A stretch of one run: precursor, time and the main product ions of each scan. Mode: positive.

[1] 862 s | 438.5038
438.505 | 1000; 436.452 | 108; 436.390 | 206; 436.359 | 90; 436.301 | 77; 419.443 | 78; 397.305 | 85; 354.980 | 106; 300.994 | 104; 293.252 | 83; 263.944 | 98; 255.219 | 103; 247.236 | 78; 243.281 | 82; 230.155 | 91; 226.038 | 113; 214.254 | 95; 202.989 | 106

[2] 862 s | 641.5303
641.530 | 1000; 638.642 | 135; 638.480 | 215; 600.482 | 284; 599.477 | 518; 598.466 | 248; 505.432 | 215; 472.371 | 135; 438.910 | 194; 399.255 | 137; 368.916 | 154; 359.239 | 135; 310.306 | 145; 243.063 | 152; 226.954 | 135; 173.076 | 135; 150.129 | 735; 136.110 | 267

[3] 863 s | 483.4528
481.550 | 218; 481.456 | 466; 480.546 | 418; 480.454 | 348; 455.418 | 159; 445.347 | 468; 443.342 | 157; 442.419 | 155; 441.289 | 130; 437.385 | 159; 435.360 | 143; 217.190 | 361; 199.179 | 1000; 157.141 | 136; 156.136 | 239; 149.133 | 132; 143.124 | 173; 109.099 | 134

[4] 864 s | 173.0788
173.078 | 1000; 160.098 | 70; 159.094 | 110; 158.970 | 82; 157.077 | 71; 145.071 | 82; 144.078 | 77; 135.104 | 127

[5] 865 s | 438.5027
438.501 | 1000; 436.400 | 78; 436.368 | 111; 436.250 | 82; 423.336 | 52; 419.345 | 60; 354.185 | 60; 348.278 | 54; 310.771 | 52; 254.200 | 55; 242.282 | 52; 236.065 | 61; 179.174 | 55; 169.003 | 53; 161.131 | 51; 150.128 | 62; 129.986 | 58; 116.054 | 56

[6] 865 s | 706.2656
706.261 | 260; 703.169 | 96; 644.526 | 104; 431.908 | 92; 430.915 | 231; 384.145 | 280; 358.261 | 98; 345.101 | 120; 283.013 | 101; 265.966 | 121; 265.164 | 115; 226.951 | 175; 200.953 | 152; 158.960 | 125; 151.130 | 158; 150.129 | 1000; 136.110 | 102; 135.108 | 99

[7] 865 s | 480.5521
480.549 | 1000; 478.530 | 147; 478.438 | 598; 478.353 | 284; 477.410 | 123; 441.386 | 126; 441.142 | 142; 440.124 | 126; 439.132 | 279; 415.997 | 131; 346.990 | 137; 343.182 | 137; 299.116 | 145; 293.269 | 145; 258.278 | 134; 158.968 | 118; 135.000 | 121; 97.101 | 131

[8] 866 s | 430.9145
429.352 | 132; 428.342 | 111; 362.921 | 126; 351.841 | 86; 332.142 | 79; 322.968 | 93; 296.996 | 79; 266.963 | 88; 229.196 | 78; 227.953 | 169; 226.952 | 1000; 219.196 | 84; 175.145 | 83; 172.117 | 114; 169.099 | 86; 167.995 | 172; 158.965 | 467; 150.126 | 84

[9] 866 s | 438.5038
438.505 | 1000; 436.389 | 81; 436.245 | 58; 436.206 | 60; 401.028 | 63; 305.232 | 56; 284.022 | 65; 242.282 | 59; 232.896 | 72; 228.149 | 57; 226.948 | 62; 216.928 | 59; 214.253 | 70; 197.115 | 73; 189.168 | 82; 186.219 | 56; 174.138 | 63; 145.104 | 68

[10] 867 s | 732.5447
732.535 | 483; 730.728 | 222; 730.357 | 224; 694.572 | 134; 498.889 | 126; 462.245 | 161; 367.321 | 126; 325.229 | 139; 256.907 | 124; 245.153 | 175; 226.950 | 295; 173.077 | 134; 172.115 | 159; 158.965 | 149; 156.987 | 126; 151.128 | 314; 150.128 | 1000; 116.062 | 126

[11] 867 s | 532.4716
532.467 | 1000; 530.468 | 179; 495.364 | 125; 493.358 | 73; 492.349 | 56; 378.310 | 56; 330.241 | 60; 298.321 | 53; 270.975 | 56; 266.277 | 53; 254.060 | 68; 226.952 | 125; 177.047 | 56; 150.127 | 72; 136.108 | 70; 135.007 | 67; 106.954 | 64; 90.978 | 60

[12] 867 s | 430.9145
429.407 | 83; 429.232 | 77; 428.421 | 95; 428.326 | 88; 362.920 | 99; 339.315 | 88; 294.952 | 81; 289.160 | 108; 259.152 | 104; 235.909 | 81; 227.954 | 95; 226.954 | 1000; 184.979 | 119; 182.894 | 85; 172.119 | 124; 158.963 | 345; 150.131 | 103; 90.978 | 83

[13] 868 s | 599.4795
599.485 | 761; 597.598 | 149; 597.499 | 476; 597.459 | 411; 596.453 | 266; 558.481 | 190; 532.460 | 183; 464.201 | 151; 396.175 | 153; 312.335 | 149; 297.006 | 165; 254.282 | 210; 226.950 | 296; 226.214 | 149; 151.135 | 176; 150.128 | 1000; 136.114 | 233; 105.073 | 192

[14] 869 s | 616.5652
616.564 | 1000; 614.563 | 244; 614.470 | 81; 613.572 | 72; 613.523 | 72; 613.460 | 103; 572.514 | 78; 312.334 | 76; 226.963 | 81; 217.104 | 75; 211.125 | 63; 172.114 | 63; 167.993 | 72; 164.146 | 68; 151.130 | 140; 150.128 | 633; 136.113 | 215; 135.009 | 72

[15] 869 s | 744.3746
744.378 | 428; 742.511 | 217; 472.900 | 168; 406.951 | 230; 384.146 | 406; 354.176 | 152; 353.179 | 246; 352.173 | 252; 270.977 | 205; 265.957 | 141; 226.956 | 240; 186.124 | 137; 172.117 | 174; 158.960 | 152; 151.129 | 201; 150.127 | 1000; 136.113 | 244; 135.001 | 146

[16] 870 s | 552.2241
552.224 | 659; 550.629 | 1000; 550.543 | 239; 550.228 | 576; 549.514 | 191; 513.402 | 141; 510.476 | 172; 378.326 | 119; 363.938 | 121; 347.132 | 116; 345.133 | 582; 313.137 | 206; 311.147 | 170; 298.343 | 170; 259.168 | 135; 226.951 | 125; 172.116 | 382; 150.126 | 252

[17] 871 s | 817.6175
817.612 | 287; 815.516 | 137; 814.684 | 294; 814.624 | 176; 813.673 | 155; 558.510 | 151; 508.528 | 169; 499.908 | 134; 430.910 | 181; 270.979 | 243; 226.978 | 141; 226.952 | 398; 200.959 | 174; 184.074 | 1000; 172.115 | 255; 150.127 | 259; 136.115 | 169; 135.002 | 148

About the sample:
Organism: Actinomyces naeslundii
MS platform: maXis
Medium: SHI medium
Material: bacterial culture extract
Time: 72 h
Data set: Actinomyces naeslundi oral isolate
